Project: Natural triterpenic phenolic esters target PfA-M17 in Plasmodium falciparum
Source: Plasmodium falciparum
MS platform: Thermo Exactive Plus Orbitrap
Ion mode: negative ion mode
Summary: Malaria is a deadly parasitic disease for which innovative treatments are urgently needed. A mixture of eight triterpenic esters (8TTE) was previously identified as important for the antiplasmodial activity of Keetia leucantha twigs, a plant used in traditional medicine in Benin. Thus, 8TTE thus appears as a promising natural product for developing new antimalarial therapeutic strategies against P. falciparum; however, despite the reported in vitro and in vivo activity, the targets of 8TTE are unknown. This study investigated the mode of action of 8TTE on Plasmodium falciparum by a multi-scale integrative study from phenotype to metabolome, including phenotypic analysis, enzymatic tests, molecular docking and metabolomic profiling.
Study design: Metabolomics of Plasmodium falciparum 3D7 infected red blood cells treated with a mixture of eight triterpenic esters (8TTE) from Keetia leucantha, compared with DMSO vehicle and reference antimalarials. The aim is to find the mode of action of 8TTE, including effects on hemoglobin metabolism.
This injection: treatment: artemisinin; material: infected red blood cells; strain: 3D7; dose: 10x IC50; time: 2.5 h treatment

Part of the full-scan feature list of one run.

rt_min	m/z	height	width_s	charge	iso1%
8.31	92.928	1.3e6	4	-	-
8.31	265.049	1.0e6	5	1	10
8.37	259.021	3.0e6	14	-	-
8.37	251.070	5.0e5	5	1	8
8.38	114.895	7.3e5	2	-	-
8.40	203.082	4.6e6	7	1	12
8.40	239.058	1.1e6	6	1	12
8.41	116.893	1.4e6	3	-	-
8.43	217.082	2.0e6	7	1	9
8.43	114.895	1.4e6	5	-	-
8.43	253.059	8.1e5	7	1	10
8.43	118.890	4.9e5	6	-	-
8.44	168.006	4.8e5	12	-	-
8.44	262.039	4.4e5	6	1	8
8.46	154.928	1.0e6	5	-	-
8.46	322.043	4.2e5	9	-	-
8.48	195.042	1.9e6	65	-	-
8.48	197.039	6.3e5	63	-	-
8.52	89.024	3.1e6	2	-	-
8.53	328.057	7.0e5	7	1	10
8.54	184.001	2.6e6	13	-	-
8.55	103.040	3.9e6	2	-	-
8.56	211.073	2.4e6	60	-	-
8.56	160.061	1.5e6	7	1	6
8.58	215.032	5.0e5	12	-	-
8.59	288.119	4.4e5	7	1	14
8.60	196.091	6.7e5	52	-	-
8.61	103.040	4.2e6	4	-	-
8.63	103.040	4.7e6	4	-	-
8.63	89.024	3.0e6	2	-	-
8.63	321.075	5.3e5	9	1	11
8.65	229.011	7.3e5	18	1	6
8.66	116.972	2.0e6	36	1	3
8.66	154.928	1.4e6	31	-	-
8.66	160.998	1.2e6	36	1	5
8.67	213.070	7.9e5	60	1	10
8.72	194.094	1.9e6	52	1	10
8.74	267.065	1.1e6	9	1	10
8.76	281.080	4.7e5	10	-	-
8.78	178.972	1.6e6	22	-	-
8.78	174.956	5.8e5	99	-	-
8.79	322.043	2.1e6	11	1	10
8.81	89.024	2.7e6	14	-	-
8.81	223.019	2.7e6	36	-	-
8.81	178.972	1.7e6	14	-	-
8.82	127.001	1.3e6	37	1	4
8.82	156.990	1.1e6	79	-	-
8.82	116.928	5.6e5	65	-	-
8.84	219.086	1.7e6	24	-	-
8.87	171.027	9.3e5	37	-	-
8.88	259.021	1.5e6	19	-	-
8.88	227.066	9.6e5	7	1	9
8.94	198.051	1.1e6	7	1	11
8.97	130.050	2.7e6	5	1	5
8.98	168.990	2.2e6	6	-	-
8.99	87.008	1.1e6	21	-	-
9.01	153.016	1.5e6	8	1	6
9.04	168.990	2.3e6	4	-	-
9.06	143.991	1.7e6	4	-	-
9.06	155.991	4.9e5	6	-	-
9.10	124.983	2.3e6	5	-	-
9.10	97.965	9.5e5	9	-	-
9.12	143.991	2.3e6	7	1	2
9.13	188.017	1.1e6	9	1	5
9.13	119.946	6.8e5	10	-	-
9.14	171.986	5.3e5	9	-	-
9.16	155.009	2.1e6	6	1	5
9.16	87.008	2.1e6	4	-	-
9.17	273.037	4.8e5	17	1	8
9.19	87.008	2.8e6	2	-	-
9.20	168.990	4.6e6	18	1	4
9.20	89.024	1.8e6	7	-	-
9.20	160.998	6.1e5	19	-	-
9.21	250.993	6.7e5	15	-	-
9.21	154.928	5.1e5	18	-	-
9.22	181.009	9.1e5	18	-	-
9.23	194.094	1.3e6	21	-	-
9.24	169.047	9.5e5	20	-	-
9.24	159.066	9.0e5	24	1	8
9.27	121.031	5.6e5	78	-	-
9.28	219.086	2.0e6	38	-	-
9.28	89.024	1.8e6	16	-	-
9.28	196.091	4.4e5	21	-	-
9.29	281.080	4.5e5	8	1	13
9.30	267.064	1.3e6	8	1	9
9.31	217.002	1.7e6	87	-	-
9.31	216.050	4.6e5	6	1	9
9.31	216.160	4.5e5	22	-	-
9.32	185.042	2.5e6	21	1	6
9.32	99.006	9.0e5	19	-	-
9.32	110.975	6.4e5	7	-	-
9.33	308.124	9.8e5	9	1	15
9.37	155.032	6.2e5	21	-	-
9.38	218.139	4.1e6	25	-	-
9.38	158.118	3.7e6	22	1	9
9.38	200.165	2.7e6	21	-	-
9.38	201.025	8.5e5	85	-	-
9.39	115.040	1.1e6	10	1	6
9.43	169.011	4.4e6	9	1	5
9.43	213.037	7.3e5	8	-	-
